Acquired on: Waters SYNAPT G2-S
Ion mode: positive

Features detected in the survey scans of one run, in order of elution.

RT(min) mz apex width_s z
10.55 482.3070 3.2e3 21 -
10.55 312.1287 2.9e3 17 -
10.55 364.1959 2.6e3 26 -
10.55 503.3173 2.0e3 33 -
10.55 842.3997 1.4e3 30 -
10.61 434.1159 3.8e3 17 -
10.61 259.0922 3.4e3 33 -
10.61 429.2425 2.8e3 17 -
10.61 830.4034 2.1e3 33 -
10.61 502.2043 2.0e3 30 -
10.61 361.3649 1.4e3 115 -
10.70 684.1999 7.4e3 80 -
10.70 635.3236 6.3e3 14 -
10.70 513.3127 4.1e3 17 -
10.70 123.0554 3.4e3 21 -
10.76 578.3020 3.7e3 30 -
10.90 180.0865 7.7e3 17 -
10.90 288.1064 7.2e3 25 -
10.90 405.0080 5.2e3 38 -
10.90 153.0656 5.0e3 12 -
10.90 198.0879 2.2e3 30 -
10.96 234.0966 8.5e3 21 -
10.96 238.1185 8.3e3 12 -
10.96 190.0972 6.6e3 12 -
10.96 202.0702 6.4e3 16 -
10.96 148.0602 5.6e3 21 -
10.96 186.1057 4.2e3 12 -
10.96 297.1445 3.4e3 12 -
10.96 230.0965 2.8e3 12 -
11.05 227.0649 8.1e3 16 -
11.05 629.8220 6.2e3 12 2
11.05 300.2020 4.4e3 60 -
11.11 386.0252 5.8e3 26 -
11.11 838.3808 1.8e3 25 -
11.19 331.1105 8.4e3 30 -
11.25 840.9751 7.5e3 16 -
11.25 720.8573 6.8e3 21 -
11.25 774.3442 6.8e3 21 2
11.25 651.8040 4.3e3 17 2
11.25 785.3372 3.4e3 26 -
11.34 353.0922 7.9e3 26 -
11.34 520.9172 7.2e3 16 -
11.34 200.0404 6.7e3 35 -
11.40 286.9900 5.0e3 16 -
11.40 830.3547 3.3e3 21 -
11.40 763.3559 2.9e3 25 -
11.40 611.1831 2.2e3 135 -
11.40 217.1044 1.9e3 39 -
11.54 827.3942 1.8e3 22 -
11.61 119.0103 8.4e3 35 -
11.61 804.3690 2.2e3 26 -
11.61 708.3716 1.7e3 21 -
11.69 143.0314 7.3e3 22 -
11.69 832.2365 6.0e3 69 1
11.69 346.0265 5.6e3 25 -
11.69 686.1982 4.7e3 48 1
11.69 246.0795 3.6e3 51 -
11.69 761.2177 3.0e3 22 -
11.75 685.1988 5.3e3 69 -
11.75 264.0896 2.8e3 26 -
11.75 686.3897 2.2e3 22 -
11.75 814.3814 2.0e3 39 -
11.84 731.2177 6.6e3 30 -
11.84 453.1697 5.0e3 48 -
11.84 102.0550 4.0e3 26 -
11.84 435.1585 2.6e3 30 -
11.84 810.3959 1.9e3 48 -
11.90 134.0285 7.9e3 13 -
11.90 225.0865 7.5e3 35 -
11.90 291.1178 7.1e3 34 -
11.90 168.0654 6.0e3 26 -
11.90 262.1284 5.2e3 16 -
11.90 297.1437 4.6e3 55 -
11.90 276.1437 4.0e3 30 -
11.90 849.4102 2.6e3 25 -
11.90 722.3610 2.4e3 44 -
11.96 216.0862 7.8e3 21 -
11.96 274.0912 6.7e3 16 -
11.96 208.0601 6.1e3 25 -
11.96 333.0855 5.8e3 38 -
11.96 234.0966 4.7e3 21 -
11.96 238.0710 3.3e3 43 -
11.96 825.4036 2.6e3 39 -
12.05 158.9507 8.3e3 25 -
12.05 842.4079 3.0e3 34 -
12.05 208.1693 2.9e3 116 -
12.05 825.4189 2.6e3 39 -
12.05 268.2631 2.1e3 39 -
12.11 748.1210 6.6e3 12 -
12.11 760.2173 6.0e3 146 -
12.11 240.2319 5.5e3 51 -
12.11 767.3711 4.8e3 21 -
12.11 823.4140 1.9e3 39 -
12.19 108.0445 5.3e3 25 -
12.19 820.3939 2.7e3 39 -
12.19 779.3776 2.6e3 72 -
12.19 798.3852 2.3e3 44 -
12.19 773.3688 1.9e3 43 -
12.25 833.4037 7.8e3 18 -
12.25 147.1129 7.3e3 13 -
